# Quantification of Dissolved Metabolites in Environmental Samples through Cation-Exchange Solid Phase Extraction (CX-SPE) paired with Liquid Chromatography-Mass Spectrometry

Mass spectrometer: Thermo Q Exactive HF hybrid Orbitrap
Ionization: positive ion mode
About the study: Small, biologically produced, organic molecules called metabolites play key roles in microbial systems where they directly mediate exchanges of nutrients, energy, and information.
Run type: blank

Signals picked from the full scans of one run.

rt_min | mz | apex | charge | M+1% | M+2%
0.04 | 97.102 | 9.4e4 | - | - | -
0.04 | 111.117 | 6.3e4 | - | - | -
0.04 | 71.086 | 5.9e4 | - | - | -
0.04 | 85.102 | 5.2e4 | - | - | -
0.04 | 151.112 | 3.2e4 | - | - | -
0.04 | 125.133 | 2.9e4 | - | - | -
0.09 | 122.060 | 6.5e4 | - | - | -
0.09 | 128.071 | 4.9e4 | - | - | -
0.10 | 97.065 | 8.5e4 | - | - | -
0.10 | 181.098 | 4.8e4 | - | - | -
0.12 | 137.107 | 1.0e5 | - | - | -
0.12 | 144.138 | 8.9e4 | - | - | -
0.12 | 131.118 | 8.8e4 | - | - | -
0.12 | 245.096 | 5.1e4 | - | - | -
0.14 | 431.385 | 7.6e4 | - | - | -
0.14 | 155.087 | 5.9e4 | - | - | -
0.14 | 398.265 | 4.3e4 | - | - | -
0.14 | 280.121 | 3.6e4 | - | - | -
0.14 | 316.176 | 3.3e4 | - | - | -
0.15 | 336.326 | 5.2e4 | - | - | -
0.15 | 336.181 | 5.1e4 | - | - | -
0.15 | 398.126 | 5.0e4 | - | - | -
0.15 | 533.350 | 5.0e4 | - | - | -
0.15 | 103.095 | 3.3e4 | - | - | -
0.15 | 352.260 | 2.5e4 | - | - | -
0.17 | 113.964 | 1.0e5 | - | - | -
0.17 | 256.133 | 4.2e4 | - | - | -
0.17 | 170.097 | 1.9e4 | - | - | -
0.20 | 60.082 | 4.3e4 | - | - | -
0.20 | 89.060 | 1.8e4 | - | - | -
0.22 | 144.081 | 3.1e4 | - | - | -
0.22 | 77.993 | 2.4e4 | - | - | -
0.22 | 340.348 | 2.4e4 | - | - | -
0.22 | 245.079 | 2.3e4 | - | - | -
0.22 | 195.113 | 2.1e4 | - | - | -
0.22 | 103.051 | 1.7e4 | - | - | -
0.23 | 297.050 | 6.9e4 | - | - | -
0.23 | 366.211 | 2.6e4 | - | - | -
0.23 | 175.098 | 2.4e4 | - | - | -
0.23 | 244.264 | 2.0e4 | - | - | -
0.23 | 310.036 | 1.9e4 | - | - | -
0.25 | 355.103 | 4.7e4 | - | - | -
0.25 | 164.067 | 1.5e4 | - | - | -
0.27 | 144.928 | 4.1e4 | - | - | -
0.29 | 210.185 | 2.0e4 | - | - | -
0.30 | 108.081 | 4.1e4 | - | - | -
0.30 | 298.176 | 2.3e4 | - | - | -
0.30 | 381.110 | 1.8e4 | - | - | -
0.32 | 399.972 | 2.4e4 | - | - | -
0.32 | 141.113 | 2.0e4 | - | - | -
0.32 | 410.374 | 1.8e4 | - | - | -
0.33 | 149.014 | 2.5e4 | - | - | -
0.33 | 121.076 | 1.9e4 | - | - | -
0.33 | 578.275 | 1.9e4 | - | - | -
0.33 | 120.066 | 1.6e4 | - | - | -
0.35 | 89.108 | 9.2e4 | - | - | -
0.35 | 475.297 | 3.3e4 | - | - | -
0.35 | 252.025 | 2.2e4 | - | - | -
0.35 | 149.060 | 1.8e4 | - | - | -
0.37 | 90.011 | 5.1e4 | - | - | -
0.37 | 447.160 | 2.3e4 | - | - | -
0.37 | 150.091 | 2.1e4 | - | - | -
0.37 | 304.248 | 2.0e4 | - | - | -
0.37 | 226.108 | 2.0e4 | - | - | -
0.37 | 304.176 | 1.7e4 | - | - | -
0.38 | 134.097 | 3.7e4 | - | - | -
0.38 | 179.064 | 2.6e4 | - | - | -
0.38 | 214.127 | 2.3e4 | - | - | -
0.38 | 255.207 | 2.1e4 | - | - | -
0.38 | 352.321 | 1.9e4 | - | - | -
0.38 | 217.107 | 1.9e4 | - | - | -
0.40 | 213.094 | 1.1e5 | - | - | -
0.40 | 282.030 | 8.3e4 | - | - | -
0.40 | 80.948 | 6.0e4 | - | - | -
0.40 | 256.059 | 5.8e4 | - | - | -
0.40 | 130.065 | 2.5e4 | - | - | -
0.40 | 165.139 | 1.5e4 | - | - | -
0.41 | 136.112 | 2.2e4 | - | - | -
0.41 | 388.196 | 1.7e4 | - | - | -
0.43 | 151.033 | 1.7e4 | - | - | -
0.45 | 211.294 | 2.0e4 | - | - | -
0.45 | 207.124 | 1.7e4 | - | - | -
0.45 | 215.077 | 1.7e4 | - | - | -
0.46 | 294.952 | 6.8e4 | - | - | -
0.46 | 156.102 | 2.2e4 | - | - | -
0.46 | 61.062 | 1.7e4 | - | - | -
0.48 | 416.021 | 2.8e4 | - | - | -
0.48 | 179.118 | 2.1e4 | - | - | -
0.48 | 246.134 | 1.9e4 | - | - | -
0.48 | 77.039 | 1.8e4 | - | - | -
0.48 | 75.094 | 1.8e4 | - | - | -
0.48 | 155.082 | 1.7e4 | - | - | -
0.48 | 98.080 | 1.7e4 | - | - | -
0.49 | 220.169 | 2.3e4 | - | - | -
0.49 | 135.032 | 1.9e4 | - | - | -
0.49 | 88.059 | 1.7e4 | - | - | -
0.49 | 153.066 | 1.5e4 | - | - | -
0.51 | 506.040 | 2.5e4 | - | - | -
0.51 | 227.184 | 2.2e4 | - | - | -
0.51 | 524.217 | 1.9e4 | - | - | -
0.51 | 354.337 | 1.8e4 | - | - | -
0.51 | 119.090 | 1.7e4 | - | - | -
0.51 | 152.107 | 1.7e4 | - | - | -
0.51 | 388.211 | 1.5e4 | - | - | -
0.53 | 145.097 | 2.3e4 | - | - | -
0.53 | 249.124 | 2.1e4 | - | - | -
0.53 | 158.118 | 1.7e4 | - | - | -
0.53 | 115.095 | 1.4e4 | - | - | -
0.54 | 314.018 | 2.7e4 | - | - | -
0.54 | 179.036 | 2.1e4 | - | - | -
0.54 | 167.118 | 1.8e4 | - | - | -
0.56 | 126.078 | 3.5e4 | - | - | -
0.56 | 244.264 | 2.3e4 | - | - | -
0.56 | 678.997 | 2.1e4 | - | - | -
0.56 | 251.223 | 1.8e4 | - | - | -
0.56 | 135.067 | 1.5e4 | - | - | -
0.57 | 251.055 | 2.1e4 | - | - | -
0.57 | 178.986 | 2.0e4 | - | - | -
0.57 | 141.114 | 1.8e4 | - | - | -
0.59 | 229.118 | 2.3e4 | - | - | -
0.59 | 82.049 | 1.8e4 | - | - | -
0.59 | 166.086 | 1.6e4 | - | - | -
0.60 | 467.147 | 2.6e4 | - | - | -
0.60 | 255.207 | 2.4e4 | - | - | -
0.60 | 416.215 | 2.1e4 | - | - | -
0.60 | 127.062 | 1.8e4 | - | - | -
0.60 | 193.159 | 1.7e4 | - | - | -
0.62 | 166.975 | 7.7e4 | - | - | -
0.62 | 432.388 | 2.0e4 | - | - | -
0.62 | 399.347 | 1.9e4 | - | - | -
0.63 | 126.077 | 3.5e4 | - | - | -
0.63 | 315.301 | 2.9e4 | - | - | -
0.63 | 372.961 | 2.5e4 | - | - | -
0.63 | 663.454 | 2.2e4 | - | - | -
0.63 | 298.177 | 2.1e4 | - | - | -
0.63 | 234.185 | 1.8e4 | - | - | -
0.63 | 183.102 | 1.5e4 | - | - | -
0.65 | 213.160 | 3.1e4 | - | - | -
0.65 | 391.190 | 2.8e4 | - | - | -
0.65 | 154.086 | 2.6e4 | - | - | -
0.65 | 410.184 | 2.2e4 | - | - | -
0.65 | 410.374 | 2.0e4 | - | - | -
0.65 | 170.129 | 1.8e4 | - | - | -
0.65 | 131.082 | 1.5e4 | - | - | -
0.67 | 93.034 | 2.8e4 | - | - | -
0.67 | 180.113 | 2.0e4 | - | - | -
0.67 | 164.067 | 1.8e4 | - | - | -
0.67 | 211.294 | 1.8e4 | - | - | -
0.67 | 242.285 | 1.5e4 | - | - | -
0.70 | 82.946 | 2.7e4 | - | - | -
0.71 | 126.078 | 3.8e4 | - | - | -
0.71 | 506.206 | 2.8e4 | - | - | -
0.71 | 406.057 | 2.4e4 | - | - | -
0.71 | 245.079 | 2.1e4 | - | - | -
0.71 | 94.046 | 2.1e4 | - | - | -
0.71 | 167.082 | 1.9e4 | - | - | -
0.73 | 251.991 | 5.8e4 | - | - | -
0.73 | 615.261 | 3.0e4 | - | - | -
0.73 | 210.185 | 2.4e4 | - | - | -
0.73 | 505.120 | 2.2e4 | - | - | -
0.73 | 217.107 | 2.1e4 | - | - | -
0.73 | 227.289 | 2.0e4 | - | - | -
0.73 | 257.165 | 1.9e4 | - | - | -
0.73 | 384.978 | 1.9e4 | - | - | -
0.73 | 310.036 | 1.5e4 | - | - | -
0.74 | 314.179 | 2.7e4 | - | - | -
0.74 | 135.032 | 1.9e4 | - | - | -
0.74 | 246.134 | 1.6e4 | - | - | -
0.74 | 143.154 | 1.6e4 | - | - | -
0.76 | 133.064 | 4.5e4 | - | - | -
0.76 | 128.071 | 2.6e4 | - | - | -
0.76 | 228.215 | 2.2e4 | - | - | -
0.76 | 155.087 | 1.9e4 | - | - | -
0.76 | 216.067 | 1.8e4 | - | - | -
0.76 | 114.055 | 1.6e4 | - | - | -
0.78 | 297.160 | 3.6e4 | - | - | -
0.78 | 143.118 | 1.5e4 | - | - | -
0.79 | 127.050 | 2.0e4 | - | - | -
0.79 | 155.118 | 1.9e4 | - | - | -
0.81 | 195.113 | 1.9e4 | - | - | -
0.81 | 190.098 | 1.7e4 | - | - | -
0.82 | 120.056 | 3.0e4 | - | - | -
0.82 | 132.056 | 1.9e4 | - | - | -
0.84 | 112.062 | 5.4e4 | - | - | -
0.84 | 78.956 | 2.9e4 | - | - | -
0.84 | 105.074 | 2.6e4 | - | - | -
0.84 | 335.979 | 2.1e4 | - | - | -
0.86 | 82.946 | 2.1e4 | - | - | -
0.86 | 153.066 | 1.8e4 | - | - | -
0.86 | 111.075 | 1.6e4 | - | - | -
0.87 | 252.049 | 2.5e4 | - | - | -
0.87 | 159.031 | 2.2e4 | - | - | -
0.87 | 370.187 | 2.0e4 | - | - | -
0.87 | 112.095 | 1.9e4 | - | - | -
0.87 | 163.123 | 1.8e4 | - | - | -
0.87 | 154.123 | 1.5e4 | - | - | -
0.89 | 245.096 | 2.4e4 | - | - | -
0.89 | 217.089 | 2.2e4 | - | - | -
0.89 | 177.113 | 1.7e4 | - | - | -
0.89 | 165.139 | 1.7e4 | - | - | -
